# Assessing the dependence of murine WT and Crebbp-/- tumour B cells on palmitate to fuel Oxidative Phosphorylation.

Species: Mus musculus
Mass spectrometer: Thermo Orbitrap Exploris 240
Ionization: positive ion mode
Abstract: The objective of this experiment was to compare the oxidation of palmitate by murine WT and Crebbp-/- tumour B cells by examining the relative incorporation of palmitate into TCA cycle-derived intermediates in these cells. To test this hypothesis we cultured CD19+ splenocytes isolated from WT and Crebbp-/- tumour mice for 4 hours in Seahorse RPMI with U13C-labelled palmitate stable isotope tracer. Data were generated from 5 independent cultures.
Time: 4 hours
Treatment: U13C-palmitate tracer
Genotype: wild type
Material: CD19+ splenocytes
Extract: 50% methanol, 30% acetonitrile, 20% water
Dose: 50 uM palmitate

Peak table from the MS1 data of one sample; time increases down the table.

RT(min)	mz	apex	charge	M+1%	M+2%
15.44	356.856	4.4e5	-	-	-
15.44	334.874	3.1e5	-	-	-
15.44	418.857	2.0e5	-	-	-
15.44	542.858	1.8e5	-	-	-
15.44	312.892	1.1e5	-	-	-
15.44	396.875	9.6e4	-	-	-
15.44	198.120	8.5e4	-	-	-
15.44	224.912	8.4e4	-	-	-
15.44	502.813	8.3e4	-	-	-
15.44	710.822	8.1e4	-	-	-
15.44	832.761	7.9e4	-	-	-
15.44	292.882	6.5e4	-	-	-
15.44	624.777	6.4e4	-	-	-
15.44	770.760	6.0e4	-	-	-
15.44	584.759	5.0e4	-	-	-
15.46	184.920	8.6e5	-	-	-
15.46	194.085	3.6e5	-	-	-
15.46	478.795	1.4e5	-	-	-
15.46	212.088	1.3e5	-	-	-
15.46	518.813	1.1e5	-	-	-
15.46	748.778	1.1e5	-	-	-
15.46	580.813	1.1e5	-	-	-
15.46	664.796	1.1e5	-	-	-
15.46	686.777	1.1e5	-	-	-
15.46	268.902	1.0e5	-	-	-
15.46	602.795	8.3e4	-	-	-
15.46	540.795	6.6e4	-	-	-
15.46	708.760	6.0e4	-	-	-
15.46	724.734	5.6e4	-	-	-
15.46	186.918	5.2e4	-	-	-
15.46	518.787	4.8e4	-	-	-
15.46	730.743	4.7e4	-	-	-
15.46	646.760	4.6e4	-	-	-
15.46	100.074	4.5e4	-	-	-
15.46	642.813	4.3e4	-	-	-
15.46	709.791	4.1e4	-	-	-
15.46	798.753	4.1e4	-	-	-
15.47	372.830	3.0e5	-	-	-
15.47	412.823	1.9e5	-	-	-
15.47	558.831	1.5e5	-	-	-
15.47	680.770	1.2e5	-	-	-
15.47	702.752	1.1e5	-	-	-
15.47	456.812	1.0e5	-	-	-
15.47	496.831	9.4e4	-	-	-
15.47	764.752	9.0e4	-	-	-
15.47	412.849	8.5e4	-	-	-
15.47	786.733	5.5e4	-	-	-
15.47	848.734	5.4e4	-	-	-
15.47	726.795	5.3e4	-	-	-
15.47	600.733	4.7e4	-	-	-
15.47	640.751	4.6e4	-	-	-
15.47	534.761	4.5e4	-	-	-
15.47	662.736	4.1e4	-	-	-
15.49	306.858	5.3e5	-	-	-
15.49	350.848	2.6e5	-	-	-
15.49	428.797	1.3e5	-	-	-
15.49	494.768	1.2e5	-	-	-
15.49	434.830	1.2e5	-	-	-
15.49	618.769	8.5e4	-	-	-
15.49	308.856	8.0e4	-	-	-
15.49	534.787	7.9e4	-	-	-
15.49	780.726	7.7e4	-	-	-
15.49	556.769	5.0e4	-	-	-
15.49	740.708	4.1e4	-	-	-
15.50	266.866	1.0e6	1	2	15
15.50	388.804	2.0e5	-	-	-
15.50	574.805	1.6e5	-	-	-
15.50	596.787	1.1e5	-	-	-
15.50	328.866	1.0e5	-	-	-
15.50	510.742	7.7e4	-	-	-
15.50	802.707	7.6e4	-	-	-
15.50	472.786	6.9e4	-	-	-
15.50	718.726	6.6e4	-	-	-
15.50	864.708	5.8e4	-	-	-
15.50	284.876	5.5e4	-	-	-
15.50	746.719	5.2e4	-	-	-
15.50	616.707	4.4e4	-	-	-
15.50	390.802	4.4e4	-	-	-
15.52	200.894	7.6e5	-	-	-
15.52	366.822	2.4e5	-	-	-
15.52	450.804	1.2e5	-	-	-
15.52	80.954	1.0e5	-	-	-
15.52	696.744	9.9e4	-	-	-
15.52	324.830	9.2e4	-	-	-
15.52	512.805	8.9e4	-	-	-
15.52	796.700	7.9e4	-	-	-
15.52	634.743	6.8e4	-	-	-
15.52	818.682	4.7e4	-	-	-
15.52	572.743	4.1e4	-	-	-
15.53	322.832	4.3e5	-	-	-
15.53	612.761	1.3e5	-	-	-
15.53	466.778	1.0e5	-	-	-
15.53	488.760	7.9e4	-	-	-
15.53	460.744	5.5e4	-	-	-
15.53	834.656	5.3e4	-	-	-
15.53	614.759	4.3e4	-	-	-
15.55	282.840	9.2e5	1	3	22
15.55	590.779	1.6e5	-	-	-
15.55	404.778	1.3e5	-	-	-
15.55	202.892	1.1e5	-	-	-
15.55	650.717	7.9e4	-	-	-
15.55	444.771	7.6e4	-	-	-
15.55	734.700	7.3e4	-	-	-
15.55	550.761	7.2e4	-	-	-
15.55	526.716	6.6e4	-	-	-
15.55	592.777	5.5e4	-	-	-
15.55	138.919	4.1e4	-	-	-
15.56	216.868	6.1e5	-	-	-
15.56	162.900	5.5e5	-	-	-
15.56	218.866	1.4e5	-	-	-
15.56	712.718	1.3e5	1	24	31
15.56	344.840	1.1e5	-	-	-
15.56	428.822	1.0e5	-	-	-
15.56	812.674	7.2e4	-	-	-
15.56	630.733	5.2e4	-	-	-
15.58	96.928	3.9e5	-	-	-
15.58	212.098	3.0e5	-	-	-
15.58	300.812	1.9e5	-	-	-
15.58	444.796	1.4e5	-	-	-
15.58	277.095	1.1e5	-	-	-
15.58	420.752	8.5e4	-	-	-
15.58	750.673	7.7e4	-	-	-
15.58	504.734	7.5e4	-	-	-
15.58	332.162	6.9e4	-	-	-
15.58	666.691	6.4e4	-	-	-
15.58	608.751	5.8e4	-	-	-
15.58	276.832	5.7e4	-	-	-
15.58	260.858	5.6e4	-	-	-
15.58	674.762	5.2e4	-	-	-
15.58	406.776	4.7e4	-	-	-
15.58	180.872	4.1e4	-	-	-
15.58	668.689	4.0e4	-	-	-
15.60	298.814	6.1e5	-	-	-
15.60	232.842	1.6e5	-	-	-
15.60	628.735	1.5e5	-	-	-
15.60	460.770	1.1e5	-	-	-
15.60	360.814	1.1e5	-	-	-
15.60	544.753	1.0e5	-	-	-
15.60	622.727	8.8e4	-	-	-
15.60	340.804	7.7e4	-	-	-
15.60	316.786	6.9e4	-	-	-
15.60	384.794	6.5e4	-	-	-
15.60	646.707	6.5e4	1	42	49
15.60	828.648	6.2e4	1	51	66
15.60	376.788	5.7e4	-	-	-
15.60	766.647	5.5e4	-	-	-
15.60	520.709	5.4e4	-	-	-
15.60	690.736	5.4e4	-	-	-
15.60	560.727	5.3e4	-	-	-
15.60	582.709	5.0e4	-	-	-
15.60	400.768	4.7e4	-	-	-
15.60	234.840	4.6e4	-	-	-
15.60	446.794	4.3e4	-	-	-
15.61	243.981	2.4e5	-	-	-
15.61	606.753	1.5e5	-	-	-
15.61	314.788	1.5e5	-	-	-
15.61	398.770	1.3e5	-	-	-
15.61	644.709	1.3e5	-	-	-
15.61	354.780	1.3e5	-	-	-
15.61	198.923	1.2e5	-	-	-
15.61	566.735	8.7e4	-	-	-
15.61	744.666	7.7e4	-	-	-
15.61	266.152	5.4e4	-	-	-
15.61	706.710	5.1e4	-	-	-
15.61	730.690	4.8e4	-	-	-
15.61	736.678	4.3e4	1	66	-
15.63	421.174	3.2e5	1	25	-
15.63	338.806	2.6e5	-	-	-
15.63	382.796	2.3e5	-	-	-
15.63	728.692	1.2e5	-	-	-
15.63	482.752	8.3e4	-	-	-
15.63	660.683	7.0e4	-	-	-
15.63	356.778	5.7e4	-	-	-
15.63	522.771	4.9e4	-	-	-
15.63	288.007	4.5e4	-	-	-
15.64	528.779	9.4e4	-	-	-
15.64	368.820	5.1e4	-	-	-
15.64	351.132	4.7e4	-	-	-
15.64	770.682	4.6e4	-	-	-
15.64	462.769	4.2e4	-	-	-
15.64	542.690	4.2e4	-	-	-
15.67	232.040	1.1e5	-	-	-
15.69	252.049	2.1e5	-	-	-
15.72	112.087	9.5e5	-	-	-
15.72	118.086	6.5e5	-	-	-
15.72	372.830	2.0e5	-	-	-
15.72	334.874	1.6e5	-	-	-
15.72	356.856	1.6e5	-	-	-
15.72	412.823	1.1e5	-	-	-
15.72	558.831	8.9e4	-	-	-
15.72	456.812	6.5e4	-	-	-
15.72	478.794	6.2e4	-	-	-
15.72	518.813	6.1e4	-	-	-
15.72	252.890	6.1e4	-	-	-
15.72	312.892	5.8e4	-	-	-
15.72	542.858	4.8e4	-	-	-
15.72	268.902	4.7e4	-	-	-
15.72	480.857	4.6e4	-	-	-
15.72	396.875	4.5e4	-	-	-
15.72	702.752	4.5e4	-	-	-
15.72	764.752	4.0e4	-	-	-
15.77	258.852	6.1e4	-	-	-
15.77	212.083	6.0e4	-	-	-
15.79	250.892	6.5e5	-	-	-
15.79	194.085	5.9e5	-	-	-
15.80	144.927	7.7e5	-	-	-
15.80	128.954	7.1e5	-	-	-
15.80	290.884	3.5e5	-	-	-
15.80	234.918	2.9e5	-	-	-
15.80	168.946	2.0e5	-	-	-
15.80	212.088	1.8e5	-	-	-
15.80	242.878	7.0e4	-	-	-
15.80	396.849	6.2e4	-	-	-
15.80	377.997	5.0e4	-	-	-
15.80	258.884	4.2e4	-	-	-
15.82	274.910	1.5e5	-	-	-
15.82	222.917	6.8e4	-	-	-
15.82	308.882	6.2e4	-	-	-
15.82	300.841	6.2e4	-	-	-
15.82	196.938	5.2e4	-	-	-
15.82	218.860	4.5e4	-	-	-
15.82	709.792	4.2e4	-	-	-
15.82	406.805	4.2e4	-	-	-
15.84	234.870	5.1e4	-	-	-
15.84	196.878	4.8e4	-	-	-
15.84	156.945	4.1e4	-	-	-
15.85	180.904	9.1e4	-	-	-
15.85	202.886	7.6e4	-	-	-
15.85	178.903	7.0e4	-	-	-
15.85	484.896	4.2e4	-	-	-
15.87	500.870	4.9e4	-	-	-
15.87	218.892	4.1e4	-	-	-
15.88	229.199	4.1e4	-	-	-
15.90	212.088	2.7e5	-	-	-
15.90	228.007	6.1e4	-	-	-
15.92	202.918	9.6e4	-	-	-
15.92	182.949	4.3e4	-	-	-
15.92	710.221	4.0e4	-	-	-
15.93	461.139	1.7e5	-	-	-
15.93	209.069	8.3e4	-	-	-
15.93	272.033	5.1e4	-	-	-
15.95	284.867	1.1e5	-	-	-
15.95	242.911	8.0e4	-	-	-
15.95	312.026	6.6e4	-	-	-
15.97	194.085	7.6e5	-	-	-
15.97	218.896	1.3e5	-	-	-
15.97	180.904	1.0e5	-	-	-
15.97	140.972	5.7e4	-	-	-
16.00	292.908	5.0e4	-	-	-
16.05	118.086	6.3e5	-	-	-
16.05	226.904	6.1e4	-	-	-
16.07	180.964	6.1e4	-	-	-
16.08	268.893	8.4e4	-	-	-
16.10	194.085	8.2e5	-	-	-
16.10	212.089	2.7e5	-	-	-
16.10	228.196	2.3e5	-	-	-
16.10	98.071	1.4e5	-	-	-
16.10	166.975	8.3e4	-	-	-
16.10	113.090	6.3e4	-	-	-
16.10	103.087	5.9e4	-	-	-
16.12	296.052	9.7e4	-	-	-
16.13	329.005	5.8e4	-	-	-
16.17	142.948	8.9e4	-	-	-
16.18	175.133	4.8e4	-	-	-
16.20	112.087	9.7e5	-	-	-
16.20	226.937	8.2e4	-	-	-
16.20	96.064	5.3e4	-	-	-
16.23	164.930	1.4e5	-	-	-
16.23	212.054	4.8e4	-	-	-
16.23	474.234	4.3e4	-	-	-
16.25	186.912	7.3e4	-	-	-
16.25	362.023	6.1e4	-	-	-
16.25	327.008	5.7e4	-	-	-
16.30	194.085	9.3e5	-	-	-
16.32	263.146	2.1e5	-	-	-
16.32	362.898	5.3e4	-	-	-
16.32	407.187	4.9e4	-	-	-
16.33	95.061	7.2e5	-	-	-
16.33	162.929	1.4e5	-	-	-
16.36	212.090	3.1e5	-	-	-
16.36	202.922	1.7e5	-	-	-
16.38	256.059	1.1e5	-	-	-
16.40	186.944	1.3e5	-	-	-
16.40	354.036	6.6e4	-	-	-
16.41	600.284	3.8e5	-	-	-
16.43	194.085	1.0e6	-	-	-
16.43	339.621	8.6e4	2	31	-
16.43	277.199	6.3e4	-	-	-
16.46	218.949	9.6e4	-	-	-
16.46	297.960	6.7e4	-	-	-
16.46	212.052	5.4e4	-	-	-
16.50	89.071	5.0e4	-	-	-
16.50	136.950	4.1e4	-	-	-
16.51	128.954	3.9e5	-	-	-
16.51	215.094	1.5e5	-	-	-
16.51	126.055	5.4e4	-	-	-
16.53	212.088	2.9e5	-	-	-
16.56	212.110	6.7e4	-	-	-
16.56	212.077	4.9e4	-	-	-
16.58	356.007	6.2e4	-	-	-
16.60	100.078	4.5e4	-	-	-
16.61	407.193	1.1e5	-	-	-
16.63	512.235	1.6e5	-	-	-
16.63	100.077	1.3e5	-	-	-
16.63	296.926	1.2e5	-	-	-
16.63	144.066	4.1e4	-	-	-
16.65	120.972	8.1e4	-	-	-
16.65	232.118	4.5e4	-	-	-
16.66	124.041	4.3e4	-	-	-
16.73	190.107	1.7e5	-	-	-
16.75	212.089	3.3e5	-	-	-
16.78	351.938	1.0e5	-	-	-
16.79	143.040	6.3e4	-	-	-
16.79	92.071	5.1e4	-	-	-
16.79	398.187	5.1e4	-	-	-
16.81	212.100	6.4e5	-	-	-
16.81	374.904	9.7e4	-	-	-
16.81	252.049	5.2e4	-	-	-
16.83	218.984	5.0e4	-	-	-
16.84	407.193	1.3e5	2	26	-
16.84	219.983	5.5e4	-	-	-
16.84	264.159	4.2e4	-	-	-
16.86	172.097	4.3e4	-	-	-
16.88	119.090	4.7e4	-	-	-
16.88	212.139	4.0e4	-	-	-
16.89	128.082	1.0e5	-	-	-
16.91	512.735	5.0e4	-	-	-
16.93	152.047	8.1e4	-	-	-
16.93	608.272	5.6e4	-	-	-
16.93	301.648	5.1e4	-	-	-
16.93	212.079	4.2e4	-	-	-
16.93	406.222	4.1e4	-	-	-
16.93	212.113	4.1e4	-	-	-
16.94	124.041	4.6e4	-	-	-
16.96	446.169	1.2e5	-	-	-
16.96	450.011	5.0e4	-	-	-
16.97	212.137	7.6e4	-	-	-
16.99	502.728	2.2e5	-	-	-
17.01	397.184	5.8e5	-	-	-
17.01	511.733	3.1e5	-	-	-
17.02	217.950	4.8e4	-	-	-
17.02	196.967	4.3e4	-	-	-
17.04	212.090	3.2e5	-	-	-
17.07	128.954	1.9e5	-	-	-
17.09	112.087	9.4e5	-	-	-
17.09	503.230	9.4e4	-	-	-
17.09	407.187	5.2e4	-	-	-
17.11	197.017	1.0e5	-	-	-
17.12	406.691	5.8e5	-	-	-
17.12	274.944	6.2e4	-	-	-
17.14	445.165	8.1e5	-	-	-
17.16	583.277	7.0e4	-	-	-
17.16	212.052	6.9e4	-	-	-
17.17	101.079	3.5e5	-	-	-
17.17	656.253	2.4e5	-	-	-
17.25	212.114	4.9e4	-	-	-
17.29	343.165	1.1e5	-	-	-
17.30	118.086	6.3e5	-	-	-
17.35	657.256	6.5e4	-	-	-
17.37	212.088	3.9e5	-	-	-
17.37	186.124	2.6e5	-	-	-
17.37	397.686	1.9e5	-	-	-
17.37	424.187	8.0e4	-	-	-
17.39	213.095	4.0e5	-	-	-
17.39	198.124	7.3e4	-	-	-
17.39	447.161	6.8e4	-	-	-
17.40	158.081	4.8e4	-	-	-
17.42	112.087	9.2e5	-	-	-
17.42	96.957	1.1e5	-	-	-
17.42	102.091	4.2e4	-	-	-
17.44	215.094	1.9e5	-	-	-
17.45	423.183	5.5e5	-	-	-
17.45	223.144	7.1e4	-	-	-
17.45	578.274	4.7e4	-	-	-
17.47	188.092	4.6e4	-	-	-
17.49	155.990	4.7e4	-	-	-
17.50	101.079	3.2e5	-	-	-
17.50	171.149	2.4e5	-	-	-
17.52	212.052	7.4e4	-	-	-
17.54	315.159	2.0e5	-	-	-
17.54	198.001	9.6e4	-	-	-
17.54	203.007	7.5e4	-	-	-
17.57	137.984	6.0e4	-	-	-
17.57	100.079	4.6e4	-	-	-
17.57	124.042	4.2e4	-	-	-
17.59	407.193	1.2e5	-	-	-
17.59	273.960	1.2e5	-	-	-
17.59	120.066	5.8e4	-	-	-
17.60	375.938	4.8e4	-	-	-
17.64	124.041	5.0e4	-	-	-
17.65	425.179	5.6e4	-	-	-
17.69	382.201	1.6e5	-	-	-
17.69	311.945	4.5e4	-	-	-
17.70	123.040	3.9e5	1	16	-
17.70	215.094	2.0e5	-	-	-
17.74	601.288	1.1e5	-	-	-
17.75	239.139	6.9e5	-	-	-
17.75	212.138	7.5e4	-	-	-
17.77	215.103	6.1e4	-	-	-
17.77	201.112	4.4e4	-	-	-
